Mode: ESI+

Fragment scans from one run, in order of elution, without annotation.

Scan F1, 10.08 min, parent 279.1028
LESS ABUNDANT (10 to 30%): 136.9569; 149.0410; 201.0436 | ABUNDANT (over 30%): 149.0251; 150.0287; 153.9587; 163.9804; 173.0529; 176.9864; 219.0565

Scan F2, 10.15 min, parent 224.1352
LOW ABUNDANCE (up to 10%): 130.9435; 132.9596; 197.0230 | LESS ABUNDANT (10 to 30%): 79.0532; 92.0588; 163.0779 | ABUNDANT (over 30%): 91.0543; 93.0713; 121.0647; 165.0560

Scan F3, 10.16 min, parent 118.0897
LOW ABUNDANCE (up to 10%): 76.9279; 96.9728; 109.0236; 113.9679 | ABUNDANT (over 30%): 105.0401; 118.0860

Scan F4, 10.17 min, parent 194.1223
LOW ABUNDANCE (up to 10%): 105.0846; 118.0452; 133.1017; 136.0817; 152.9800 | LESS ABUNDANT (10 to 30%): 89.0380; 105.0712 | ABUNDANT (over 30%): 107.0484; 133.0654; 135.0468

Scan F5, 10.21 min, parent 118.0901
LOW ABUNDANCE (up to 10%): 72.9357; 115.0606 | ABUNDANT (over 30%): 118.0881

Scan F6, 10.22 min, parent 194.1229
LOW ABUNDANCE (up to 10%): 79.0598; 91.0512; 96.9427; 105.0878; 106.0733; 134.8883 | LESS ABUNDANT (10 to 30%): 105.0693; 133.0660 | ABUNDANT (over 30%): 107.0482; 135.0451

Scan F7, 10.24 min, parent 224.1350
LESS ABUNDANT (10 to 30%): 77.0385; 92.0595; 103.0583; 164.0449; 166.0558 | ABUNDANT (over 30%): 91.0545; 93.0688; 119.0478; 121.0647; 165.0558

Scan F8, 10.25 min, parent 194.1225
LOW ABUNDANCE (up to 10%): 91.0556; 105.0454; 105.0721; 118.0403; 138.0747; 144.0580; 169.9618 | LESS ABUNDANT (10 to 30%): 89.0394 | ABUNDANT (over 30%): 107.0500; 135.0439

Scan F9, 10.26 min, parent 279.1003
LESS ABUNDANT (10 to 30%): 108.9581; 149.9847; 153.9534; 154.9612; 238.0420 | ABUNDANT (over 30%): 149.0233; 176.9820; 178.9989; 205.0159; 219.0596

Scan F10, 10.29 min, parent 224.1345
LOW ABUNDANCE (up to 10%): 135.0474; 171.9754 | LESS ABUNDANT (10 to 30%): 91.0548; 91.0589; 103.0545; 163.0424; 166.0567 | ABUNDANT (over 30%): 93.0695; 121.0662; 165.0553

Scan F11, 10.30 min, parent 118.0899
LOW ABUNDANCE (up to 10%): 74.9337; 88.9340; 100.0770; 104.8525; 111.9861 | LESS ABUNDANT (10 to 30%): 114.0415 | ABUNDANT (over 30%): 118.0871

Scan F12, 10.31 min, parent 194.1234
LESS ABUNDANT (10 to 30%): 94.0421; 103.0545; 105.0696; 133.0636; 134.0677; 135.0728; 136.0442 | ABUNDANT (over 30%): 107.0483; 135.0444; 194.1199

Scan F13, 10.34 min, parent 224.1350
LOW ABUNDANCE (up to 10%): 81.0334; 89.0394; 91.0658; 119.0527 | LESS ABUNDANT (10 to 30%): 91.0537; 103.0547; 121.0652; 166.0545 | ABUNDANT (over 30%): 93.0691; 165.0557

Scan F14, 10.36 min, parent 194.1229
LOW ABUNDANCE (up to 10%): 105.0680; 105.0744; 133.0647; 136.0478; 137.0513; 151.0229 | LESS ABUNDANT (10 to 30%): 122.0335; 134.0703 | ABUNDANT (over 30%): 107.0486; 135.0445

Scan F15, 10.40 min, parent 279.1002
LESS ABUNDANT (10 to 30%): 148.9909; 177.9870; 202.0533; 226.8931; 236.0391 | ABUNDANT (over 30%): 149.0217; 153.9567; 173.0500; 176.9838; 219.0530

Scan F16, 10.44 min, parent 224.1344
LOW ABUNDANCE (up to 10%): 119.0860 | LESS ABUNDANT (10 to 30%): 79.0524; 92.0580; 93.0819; 103.0551; 120.0612; 121.0675 | ABUNDANT (over 30%): 91.0524; 93.0716; 165.0553

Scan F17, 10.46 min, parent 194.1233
LOW ABUNDANCE (up to 10%): 91.0527; 95.0648; 106.0772; 121.9676; 134.0700 | LESS ABUNDANT (10 to 30%): 89.0374; 105.0700; 133.0626 | ABUNDANT (over 30%): 107.0494; 135.0420

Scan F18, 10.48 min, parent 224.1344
LESS ABUNDANT (10 to 30%): 132.9622; 165.0837; 166.0541; 177.9567; 179.9760 | ABUNDANT (over 30%): 91.0536; 93.0711; 119.0492; 121.0643; 165.0530

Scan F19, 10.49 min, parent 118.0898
LESS ABUNDANT (10 to 30%): 97.0150 | ABUNDANT (over 30%): 118.0891

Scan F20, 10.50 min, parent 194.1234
LOW ABUNDANCE (up to 10%): 81.0362; 103.0560; 149.0185; 192.1407 | LESS ABUNDANT (10 to 30%): 107.0475; 134.0706; 155.9826 | ABUNDANT (over 30%): 105.0720; 133.0644; 135.0428

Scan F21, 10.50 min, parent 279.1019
LESS ABUNDANT (10 to 30%): 150.0299; 153.9576; 173.0532; 178.9995; 196.0290; 197.0066; 201.0461 | ABUNDANT (over 30%): 149.0238; 176.9798; 219.0579

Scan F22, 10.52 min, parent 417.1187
LESS ABUNDANT (10 to 30%): 366.1024 | ABUNDANT (over 30%): 179.0520; 200.0157; 265.9031; 295.0858; 309.0645; 313.0949; 330.0946; 385.0732; 399.0993

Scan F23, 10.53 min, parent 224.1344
LOW ABUNDANCE (up to 10%): 77.0417; 79.0544; 115.0425; 119.0479; 171.0212 | LESS ABUNDANT (10 to 30%): 93.0693; 103.0526 | ABUNDANT (over 30%): 91.0543; 121.0667; 165.0556

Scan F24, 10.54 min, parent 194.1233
LESS ABUNDANT (10 to 30%): 95.0528; 103.0546; 136.0495; 163.0388; 172.9782 | ABUNDANT (over 30%): 105.0727; 107.0505; 133.0644; 135.0454; 138.0657

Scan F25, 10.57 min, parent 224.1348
LOW ABUNDANCE (up to 10%): 92.0619; 103.0514; 104.0593; 159.9728; 166.0561 | LESS ABUNDANT (10 to 30%): 79.0541 | ABUNDANT (over 30%): 91.0545; 93.0698; 121.0639; 165.0551

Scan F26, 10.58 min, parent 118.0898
LOW ABUNDANCE (up to 10%): 96.0089 | LESS ABUNDANT (10 to 30%): 72.9343; 113.9614 | ABUNDANT (over 30%): 118.0862

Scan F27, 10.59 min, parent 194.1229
LOW ABUNDANCE (up to 10%): 89.0553; 125.9677; 153.9586; 169.9918; 175.0181 | LESS ABUNDANT (10 to 30%): 91.0543; 133.0642; 192.1352 | ABUNDANT (over 30%): 107.0487; 135.0459

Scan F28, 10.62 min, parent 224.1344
LOW ABUNDANCE (up to 10%): 119.0570 | LESS ABUNDANT (10 to 30%): 79.0532; 92.0611; 165.0760; 166.0582 | ABUNDANT (over 30%): 91.0536; 93.0683; 121.0655; 165.0554; 224.1326

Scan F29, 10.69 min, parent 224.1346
LOW ABUNDANCE (up to 10%): 102.9457; 143.9532; 160.0484; 187.9694 | LESS ABUNDANT (10 to 30%): 91.0615; 166.0569 | ABUNDANT (over 30%): 91.0537; 93.0698; 121.0647; 165.0549

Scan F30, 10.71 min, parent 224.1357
LOW ABUNDANCE (up to 10%): 95.0588; 97.0286; 156.1430 | LESS ABUNDANT (10 to 30%): 91.0678; 92.0572; 122.0709 | ABUNDANT (over 30%): 91.0540; 93.0681; 121.0635; 165.0555

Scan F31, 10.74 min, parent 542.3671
LOW ABUNDANCE (up to 10%): 89.0593; 199.1551; 225.1461; 243.1598; 331.2033; 331.2135; 339.2873 | LESS ABUNDANT (10 to 30%): 200.1363; 507.3087 | ABUNDANT (over 30%): 199.1332

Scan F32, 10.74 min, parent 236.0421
LESS ABUNDANT (10 to 30%): 94.9007; 105.0595; 126.0760; 135.9442; 153.0065; 164.9954; 174.0211; 197.9825; 203.9982 | ABUNDANT (over 30%): 176.9837

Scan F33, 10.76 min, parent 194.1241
LOW ABUNDANCE (up to 10%): 81.0706; 105.0627; 106.9350; 108.0555; 149.9581 | LESS ABUNDANT (10 to 30%): 105.0716; 107.0487; 133.0662; 138.0650 | ABUNDANT (over 30%): 135.0447

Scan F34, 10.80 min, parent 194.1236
LOW ABUNDANCE (up to 10%): 165.0367; 186.9592; 189.9791 | LESS ABUNDANT (10 to 30%): 95.0490; 105.0686; 105.0878; 136.0479; 176.0647 | ABUNDANT (over 30%): 107.0497; 135.0453

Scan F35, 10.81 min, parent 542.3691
LOW ABUNDANCE (up to 10%): 177.1120; 199.1664; 200.1558; 330.9625 | LESS ABUNDANT (10 to 30%): 199.1517; 200.1407; 507.3190; 508.3207; 542.3672 | ABUNDANT (over 30%): 199.1332

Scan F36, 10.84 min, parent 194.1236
LOW ABUNDANCE (up to 10%): 95.0513; 108.0508 | LESS ABUNDANT (10 to 30%): 101.9418; 125.0032; 133.0679; 135.0594; 136.0515; 192.1385 | ABUNDANT (over 30%): 107.0470; 135.0453

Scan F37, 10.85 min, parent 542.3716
LOW ABUNDANCE (up to 10%): 200.1382; 200.1715; 331.2075; 395.8389; 419.2619; 507.2155; 507.3261 | LESS ABUNDANT (10 to 30%): 542.3754 | ABUNDANT (over 30%): 199.1338; 199.1522

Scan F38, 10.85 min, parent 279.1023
LESS ABUNDANT (10 to 30%): 135.9457; 153.9576; 178.9723; 183.0324; 195.0040; 202.9980; 205.0184 | ABUNDANT (over 30%): 149.0248; 176.9863; 219.0557

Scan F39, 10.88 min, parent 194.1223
LOW ABUNDANCE (up to 10%): 89.0365; 95.0842; 103.0545; 105.0831; 130.0673; 134.0641 | LESS ABUNDANT (10 to 30%): 105.0697; 107.0502; 133.0645 | ABUNDANT (over 30%): 135.0444

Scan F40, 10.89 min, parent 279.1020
LESS ABUNDANT (10 to 30%): 100.9676; 158.9685; 178.9719; 219.0293; 226.8894 | ABUNDANT (over 30%): 136.9561; 149.0245; 153.9553; 176.9872; 219.0571

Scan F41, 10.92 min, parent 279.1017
LESS ABUNDANT (10 to 30%): 121.0281; 153.9581; 177.9846; 179.0017; 196.0021; 205.0195; 220.0624 | ABUNDANT (over 30%): 149.0232; 176.9828; 219.0573

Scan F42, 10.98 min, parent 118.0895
LOW ABUNDANCE (up to 10%): 74.9311; 96.0074; 105.0234; 111.9634; 114.0448 | LESS ABUNDANT (10 to 30%): 86.0957 | ABUNDANT (over 30%): 118.0885

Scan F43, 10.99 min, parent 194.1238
LOW ABUNDANCE (up to 10%): 90.9505; 95.0447; 109.0268 | LESS ABUNDANT (10 to 30%): 105.0719; 133.0640; 133.0740; 135.0571; 192.1391 | ABUNDANT (over 30%): 107.0477; 135.0439

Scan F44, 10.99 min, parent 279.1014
LESS ABUNDANT (10 to 30%): 171.0327; 178.9997; 203.9999; 219.0631; 219.0734 | ABUNDANT (over 30%): 149.0230; 153.0709; 176.9848; 194.9970; 219.0530

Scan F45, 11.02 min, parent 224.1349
LOW ABUNDANCE (up to 10%): 92.0583; 94.0727; 105.0437 | LESS ABUNDANT (10 to 30%): 103.0531; 121.0666; 166.0574 | ABUNDANT (over 30%): 91.0541; 93.0694; 165.0535; 165.0565

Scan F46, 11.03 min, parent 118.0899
LOW ABUNDANCE (up to 10%): 75.9469; 77.9301; 83.9320; 97.0422; 102.0577; 102.1149; 105.0391; 114.0529 | ABUNDANT (over 30%): 118.0861

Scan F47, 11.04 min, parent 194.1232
LOW ABUNDANCE (up to 10%): 125.0040 | LESS ABUNDANT (10 to 30%): 77.0387; 89.0400; 90.0492; 105.0808; 133.0660; 135.0593; 136.0477 | ABUNDANT (over 30%): 107.0500; 135.0442

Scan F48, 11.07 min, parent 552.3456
LESS ABUNDANT (10 to 30%): 190.0529; 200.1250; 253.0031; 254.1171; 453.2459; 493.0388; 534.3177; 550.6255 | ABUNDANT (over 30%): 125.0005; 184.0734

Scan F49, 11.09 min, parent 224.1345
LOW ABUNDANCE (up to 10%): 94.0689; 119.0478; 149.0260; 166.0714 | LESS ABUNDANT (10 to 30%): 95.0491; 121.0656; 166.0583 | ABUNDANT (over 30%): 91.0548; 93.0693; 165.0527

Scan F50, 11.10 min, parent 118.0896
LOW ABUNDANCE (up to 10%): 78.9279; 95.0125; 104.0421; 104.0905; 106.0141; 108.9581; 113.9663; 114.0431; 115.9440 | ABUNDANT (over 30%): 118.0860

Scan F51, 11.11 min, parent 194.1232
LOW ABUNDANCE (up to 10%): 120.0495; 135.0675 | LESS ABUNDANT (10 to 30%): 91.0616; 105.0736; 106.0724; 133.0654; 134.0711; 136.0477 | ABUNDANT (over 30%): 107.0497; 135.0441

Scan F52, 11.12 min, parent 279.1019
LESS ABUNDANT (10 to 30%): 130.9782; 177.9792; 195.0001; 203.0045 | ABUNDANT (over 30%): 149.0237; 176.9876; 178.9998; 183.0360; 201.0508; 219.0601

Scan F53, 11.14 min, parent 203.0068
LESS ABUNDANT (10 to 30%): 117.9854; 121.0479; 121.0951; 131.9861; 141.9582; 148.9942; 181.0393 | ABUNDANT (over 30%): 84.9596; 91.0548; 116.9723

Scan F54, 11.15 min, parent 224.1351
LESS ABUNDANT (10 to 30%): 77.0390; 92.0579; 95.0498; 119.0511; 166.0568; 178.1228 | ABUNDANT (over 30%): 91.0546; 93.0692; 121.0650; 165.0558

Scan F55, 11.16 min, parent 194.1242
LOW ABUNDANCE (up to 10%): 89.0380; 105.0674; 106.0732; 136.0474; 137.0531; 192.1373 | LESS ABUNDANT (10 to 30%): 90.0457; 133.0633 | ABUNDANT (over 30%): 107.0491; 135.0456

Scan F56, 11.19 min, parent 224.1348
LOW ABUNDANCE (up to 10%): 119.0510; 166.0598; 180.0314; 208.0433 | LESS ABUNDANT (10 to 30%): 92.0590; 122.0682 | ABUNDANT (over 30%): 91.0549; 93.0689; 121.0632; 165.0546

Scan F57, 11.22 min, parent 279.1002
LESS ABUNDANT (10 to 30%): 153.9580; 170.0264; 173.0497; 194.9930; 199.9885; 201.0460; 220.0602 | ABUNDANT (over 30%): 149.0246; 176.9853; 219.0559

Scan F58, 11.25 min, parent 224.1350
LOW ABUNDANCE (up to 10%): 133.9561 | LESS ABUNDANT (10 to 30%): 79.0536; 93.0634; 119.0502; 131.9731; 132.9595 | ABUNDANT (over 30%): 91.0537; 93.0716; 121.0681; 165.0548

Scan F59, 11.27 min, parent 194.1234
LOW ABUNDANCE (up to 10%): 106.0693; 124.0371; 134.9750; 192.1416 | LESS ABUNDANT (10 to 30%): 105.0686; 107.0497; 135.0675; 136.0439 | ABUNDANT (over 30%): 133.0664; 135.0448

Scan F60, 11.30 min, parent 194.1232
LOW ABUNDANCE (up to 10%): 107.0680; 109.9607; 164.9855 | LESS ABUNDANT (10 to 30%): 79.0545; 95.0494; 107.0593; 133.0635; 136.0450 | ABUNDANT (over 30%): 107.0478; 135.0431

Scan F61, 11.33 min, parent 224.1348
LESS ABUNDANT (10 to 30%): 78.0396; 79.0556; 91.0614; 93.0879; 120.0554 | ABUNDANT (over 30%): 91.0532; 93.0703; 121.0671; 165.0555; 166.0571

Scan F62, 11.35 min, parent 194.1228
LOW ABUNDANCE (up to 10%): 104.0561; 105.0697; 125.0023; 138.0333 | LESS ABUNDANT (10 to 30%): 105.0776; 133.0663; 136.0506; 194.1203 | ABUNDANT (over 30%): 107.0494; 135.0441

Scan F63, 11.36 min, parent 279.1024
LESS ABUNDANT (10 to 30%): 135.9476; 136.9541; 179.0161; 195.9983; 200.0008; 237.0326 | ABUNDANT (over 30%): 149.0261; 176.9837; 202.9982; 219.0561

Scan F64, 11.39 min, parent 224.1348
LOW ABUNDANCE (up to 10%): 103.0581; 163.0402; 222.1110 | LESS ABUNDANT (10 to 30%): 77.0374; 92.0603; 166.0587 | ABUNDANT (over 30%): 91.0538; 93.0706; 121.0647; 165.0547

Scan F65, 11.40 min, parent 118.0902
LOW ABUNDANCE (up to 10%): 74.9589; 102.0546; 113.9614 | ABUNDANT (over 30%): 118.0863

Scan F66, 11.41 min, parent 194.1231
LOW ABUNDANCE (up to 10%): 109.9783; 136.0495; 138.0657; 153.0539; 192.1458 | LESS ABUNDANT (10 to 30%): 105.0721; 133.0625; 135.0562 | ABUNDANT (over 30%): 107.0494; 135.0437

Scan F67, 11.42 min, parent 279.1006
LESS ABUNDANT (10 to 30%): 136.9554; 153.9575; 159.9786; 173.0545; 194.9968; 201.0462; 202.9977 | ABUNDANT (over 30%): 149.0221; 176.9813; 219.0582

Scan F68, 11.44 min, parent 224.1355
LESS ABUNDANT (10 to 30%): 90.0439; 94.0737; 103.0545; 121.0822; 166.0596 | ABUNDANT (over 30%): 91.0548; 93.0691; 121.0636; 149.0254; 165.0553

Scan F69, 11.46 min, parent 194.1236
LOW ABUNDANCE (up to 10%): 107.0823; 116.9484; 131.9491 | LESS ABUNDANT (10 to 30%): 91.0514; 133.0629; 133.0697; 136.0455 | ABUNDANT (over 30%): 105.0714; 107.0503; 135.0444

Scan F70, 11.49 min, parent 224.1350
LESS ABUNDANT (10 to 30%): 119.0503; 121.0361; 148.9662; 149.0223; 169.9941 | ABUNDANT (over 30%): 91.0578; 93.0698; 121.0650; 165.0550; 166.0611

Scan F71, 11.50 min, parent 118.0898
LOW ABUNDANCE (up to 10%): 114.0807; 114.9703 | LESS ABUNDANT (10 to 30%): 83.0355; 91.0527; 94.0124; 96.0074; 105.0172 | ABUNDANT (over 30%): 118.0859

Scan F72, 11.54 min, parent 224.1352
LOW ABUNDANCE (up to 10%): 96.0535; 147.1167; 167.0566 | LESS ABUNDANT (10 to 30%): 92.0575; 94.0748; 121.0648; 166.0590 | ABUNDANT (over 30%): 91.0544; 93.0709; 165.0550

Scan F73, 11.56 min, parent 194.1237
LOW ABUNDANCE (up to 10%): 95.0454; 172.9968; 174.0837; 192.1034 | LESS ABUNDANT (10 to 30%): 105.0703; 111.9450; 136.0468 | ABUNDANT (over 30%): 107.0516; 133.0660; 135.0433

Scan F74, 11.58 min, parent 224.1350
LOW ABUNDANCE (up to 10%): 165.0789; 166.0629 | LESS ABUNDANT (10 to 30%): 92.0555; 94.0748; 103.0546; 119.0481; 121.0652 | ABUNDANT (over 30%): 91.0540; 93.0704; 165.0533

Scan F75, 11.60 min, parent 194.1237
LOW ABUNDANCE (up to 10%): 119.0386; 119.0486; 133.0643; 134.0659; 167.9700 | LESS ABUNDANT (10 to 30%): 105.0694; 107.0504; 138.0655; 192.1377 | ABUNDANT (over 30%): 135.0439

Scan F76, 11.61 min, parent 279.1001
LESS ABUNDANT (10 to 30%): 149.0219; 154.0775; 174.0546; 179.0050 | ABUNDANT (over 30%): 136.9557; 153.9561; 176.9849; 177.0005; 203.0004; 219.0600

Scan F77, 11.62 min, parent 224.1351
LOW ABUNDANCE (up to 10%): 77.0380; 94.0755; 103.0553; 120.0562; 122.0715; 178.1252 | LESS ABUNDANT (10 to 30%): 93.0697 | ABUNDANT (over 30%): 91.0544; 121.0656; 165.0553

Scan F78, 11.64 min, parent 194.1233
LOW ABUNDANCE (up to 10%): 119.9489; 122.0369; 136.0445; 138.0315 | LESS ABUNDANT (10 to 30%): 90.0461; 133.0635; 192.1362 | ABUNDANT (over 30%): 105.0703; 107.0482; 135.0436

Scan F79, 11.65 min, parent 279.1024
ABUNDANT (over 30%): 135.9452; 149.0238; 153.9571; 154.0804; 176.9870; 195.0041; 195.0224; 197.0128; 219.0580; 238.0516

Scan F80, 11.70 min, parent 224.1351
LESS ABUNDANT (10 to 30%): 89.0389; 91.0651; 93.0619; 102.9548; 121.0628; 165.0752; 166.0594 | ABUNDANT (over 30%): 91.0529; 93.0711; 165.0553

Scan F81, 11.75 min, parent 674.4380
LOW ABUNDANCE (up to 10%): 244.0980; 258.1177; 303.1143; 502.9283; 636.5175 | LESS ABUNDANT (10 to 30%): 140.0710; 186.1042; 230.0967; 674.4423 | ABUNDANT (over 30%): 185.0978

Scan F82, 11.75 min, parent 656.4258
LESS ABUNDANT (10 to 30%): 303.1182; 348.8592; 413.9902; 432.7843; 472.2760; 511.9872; 612.4896 | ABUNDANT (over 30%): 612.4122; 612.4370; 613.4362

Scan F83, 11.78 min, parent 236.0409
LESS ABUNDANT (10 to 30%): 133.0098; 163.0349; 169.9458; 193.0551; 196.9886; 213.0020 | ABUNDANT (over 30%): 134.9778; 169.0005; 176.9857; 231.9557

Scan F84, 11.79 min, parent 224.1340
LESS ABUNDANT (10 to 30%): 77.0382; 103.0542; 116.9711; 119.0497; 149.0412; 166.0582 | ABUNDANT (over 30%): 91.0540; 93.0704; 121.0638; 165.0561

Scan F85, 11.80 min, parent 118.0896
LESS ABUNDANT (10 to 30%): 76.0109 | ABUNDANT (over 30%): 84.9392; 89.0380; 105.9353; 114.0431

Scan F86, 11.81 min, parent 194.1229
LOW ABUNDANCE (up to 10%): 103.0545; 106.9920; 122.0589; 176.0728; 190.9636 | LESS ABUNDANT (10 to 30%): 133.0704; 135.0568; 138.0672 | ABUNDANT (over 30%): 107.0486; 135.0456

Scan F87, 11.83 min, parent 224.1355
LESS ABUNDANT (10 to 30%): 93.0701; 119.0514; 169.0354; 170.0345; 171.0133; 183.0523; 196.9776 | ABUNDANT (over 30%): 91.0540; 121.0647; 165.0532

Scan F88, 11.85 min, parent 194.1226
LESS ABUNDANT (10 to 30%): 79.0734; 120.0797; 129.9539; 135.0630; 136.0485; 144.0818 | ABUNDANT (over 30%): 105.0702; 107.0493; 133.0674; 135.0455

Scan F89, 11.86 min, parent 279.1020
LESS ABUNDANT (10 to 30%): 95.0044; 150.0277; 178.9714; 194.9961; 201.0458 | ABUNDANT (over 30%): 149.0235; 153.9568; 154.9618; 176.9854; 219.0571

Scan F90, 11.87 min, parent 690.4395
LOW ABUNDANCE (up to 10%): 168.0597; 201.1278; 201.1319; 203.0898; 628.4109; 646.4302 | LESS ABUNDANT (10 to 30%): 118.0853; 183.0842; 202.1005 | ABUNDANT (over 30%): 201.0940

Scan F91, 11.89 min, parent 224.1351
LESS ABUNDANT (10 to 30%): 91.0634; 119.0531; 169.0345; 171.0163 | ABUNDANT (over 30%): 91.0533; 93.0697; 103.0508; 116.9705; 121.0639; 165.0550

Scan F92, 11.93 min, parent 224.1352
LOW ABUNDANCE (up to 10%): 92.0597; 93.0815; 177.9536 | LESS ABUNDANT (10 to 30%): 103.0537; 165.0744; 166.0639 | ABUNDANT (over 30%): 91.0537; 93.0693; 121.0652; 165.0535

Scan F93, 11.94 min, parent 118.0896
LOW ABUNDANCE (up to 10%): 88.9325; 94.9379; 99.9500; 116.1106 | LESS ABUNDANT (10 to 30%): 113.9622 | ABUNDANT (over 30%): 118.0860

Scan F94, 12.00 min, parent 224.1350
LOW ABUNDANCE (up to 10%): 79.0538; 103.0538; 103.0700; 121.0782 | LESS ABUNDANT (10 to 30%): 132.9658; 165.0842 | ABUNDANT (over 30%): 91.0543; 93.0695; 121.0659; 165.0542

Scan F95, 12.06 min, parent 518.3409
LESS ABUNDANT (10 to 30%): 91.0520; 260.0421; 261.2180; 287.9935; 324.8771; 336.2646; 348.2519; 413.8251; 415.2299 | ABUNDANT (over 30%): 335.2587

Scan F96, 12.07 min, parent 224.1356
LOW ABUNDANCE (up to 10%): 103.0560; 165.0288 | LESS ABUNDANT (10 to 30%): 120.0581; 161.9703; 166.0600 | ABUNDANT (over 30%): 91.0544; 93.0709; 121.0629; 165.0539; 165.0646

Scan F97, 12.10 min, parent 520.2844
LESS ABUNDANT (10 to 30%): 106.0464; 107.0853; 163.1504; 184.0755; 261.2224; 415.2232; 415.2332; 415.2379; 502.2509 | ABUNDANT (over 30%): 335.2617

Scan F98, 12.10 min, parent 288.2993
ABUNDANT (over 30%): 131.9720; 188.8814; 192.9998; 200.9357; 210.9222; 213.0745; 220.8943; 227.2045; 260.8672; 266.9174

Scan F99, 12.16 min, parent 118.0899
LOW ABUNDANCE (up to 10%): 99.9484; 105.1050 | LESS ABUNDANT (10 to 30%): 95.9564 | ABUNDANT (over 30%): 118.0862

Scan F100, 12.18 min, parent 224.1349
LESS ABUNDANT (10 to 30%): 79.0555; 103.0542; 122.0707; 165.0403; 165.0789 | ABUNDANT (over 30%): 91.0541; 93.0699; 119.0469; 121.0643; 165.0566

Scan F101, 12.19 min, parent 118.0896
LOW ABUNDANCE (up to 10%): 71.8779; 87.0043; 91.0556; 96.0104; 104.0639; 108.9645; 112.9586 | LESS ABUNDANT (10 to 30%): 105.0384 | ABUNDANT (over 30%): 118.0875

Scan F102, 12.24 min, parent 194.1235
LOW ABUNDANCE (up to 10%): 79.0557; 105.0662; 106.0819; 136.0472; 176.1073; 192.1406 | LESS ABUNDANT (10 to 30%): 133.0599; 136.0551 | ABUNDANT (over 30%): 107.0489; 135.0433

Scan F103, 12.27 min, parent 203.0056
LESS ABUNDANT (10 to 30%): 84.9603; 99.0673; 151.9868; 166.9893; 179.9800 | ABUNDANT (over 30%): 114.9569; 131.9813; 132.9622; 133.9714; 177.9817

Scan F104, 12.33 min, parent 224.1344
LESS ABUNDANT (10 to 30%): 89.0380; 90.0635; 95.0498; 103.0545; 155.9939; 182.0417 | ABUNDANT (over 30%): 91.0535; 93.0708; 121.0635; 165.0548

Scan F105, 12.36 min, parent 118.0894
LOW ABUNDANCE (up to 10%): 96.0074; 105.9558; 111.9910; 113.9679; 115.9655 | ABUNDANT (over 30%): 118.0866

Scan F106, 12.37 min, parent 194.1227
LOW ABUNDANCE (up to 10%): 122.0419; 152.1405; 165.0209; 190.9890 | LESS ABUNDANT (10 to 30%): 105.0684; 133.0681; 136.0513; 192.1395 | ABUNDANT (over 30%): 107.0490; 135.0437

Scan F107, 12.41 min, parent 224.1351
LOW ABUNDANCE (up to 10%): 94.0703; 135.0461 | LESS ABUNDANT (10 to 30%): 79.0527; 103.0544; 163.0817 | ABUNDANT (over 30%): 91.0544; 93.0689; 121.0636; 149.0224; 165.0529

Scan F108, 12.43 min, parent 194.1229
LESS ABUNDANT (10 to 30%): 83.0592; 89.0538; 105.0712; 108.0531; 123.0434; 133.0644; 148.9643; 149.0858 | ABUNDANT (over 30%): 107.0489; 135.0443

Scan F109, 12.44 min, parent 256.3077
ABUNDANT (over 30%): 84.9617; 85.0634; 114.9699; 131.9740; 144.1722; 174.9825; 180.1033; 187.1538; 226.1847; 251.9086

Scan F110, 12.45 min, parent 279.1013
LESS ABUNDANT (10 to 30%): 136.9529; 153.9538; 154.0764; 173.0428; 177.9776; 201.0489; 228.9317 | ABUNDANT (over 30%): 149.0231; 176.9854; 219.0582

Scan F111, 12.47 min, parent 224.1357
LESS ABUNDANT (10 to 30%): 93.0700; 116.9729; 121.0654; 149.0259; 151.0285; 165.0694; 166.0530; 200.9698 | ABUNDANT (over 30%): 91.0546; 165.0550

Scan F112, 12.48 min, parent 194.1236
LOW ABUNDANCE (up to 10%): 91.0541; 106.0736; 122.0402; 165.0190 | LESS ABUNDANT (10 to 30%): 105.0729; 133.0675; 136.0468; 194.1205 | ABUNDANT (over 30%): 107.0503; 135.0452

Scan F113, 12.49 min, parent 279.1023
LESS ABUNDANT (10 to 30%): 153.9496; 158.9782; 162.9674; 176.9799; 220.0631 | ABUNDANT (over 30%): 149.0252; 183.0352; 194.9926; 201.0444; 219.0600

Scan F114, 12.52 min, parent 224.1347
LESS ABUNDANT (10 to 30%): 103.0598; 121.0656; 122.0696; 148.9566; 148.9600; 155.9752; 166.0552 | ABUNDANT (over 30%): 91.0540; 93.0693; 165.0556

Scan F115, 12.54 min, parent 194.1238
LOW ABUNDANCE (up to 10%): 153.9301; 192.1404 | LESS ABUNDANT (10 to 30%): 108.0508; 109.0349; 133.0700; 136.0476; 136.0584; 165.0211 | ABUNDANT (over 30%): 107.0497; 135.0449

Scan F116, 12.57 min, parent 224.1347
LESS ABUNDANT (10 to 30%): 132.9604; 148.9772; 149.0342; 163.0744; 166.0600 | ABUNDANT (over 30%): 91.0537; 93.0702; 121.0666; 165.0546; 224.1310

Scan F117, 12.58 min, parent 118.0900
ABUNDANT (over 30%): 86.0333; 102.0561; 102.9566; 115.9671

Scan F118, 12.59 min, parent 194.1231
LOW ABUNDANCE (up to 10%): 77.0367; 107.0838 | LESS ABUNDANT (10 to 30%): 105.0681; 135.0560; 136.0442; 136.0542; 192.1392 | ABUNDANT (over 30%): 107.0488; 133.0687; 135.0437
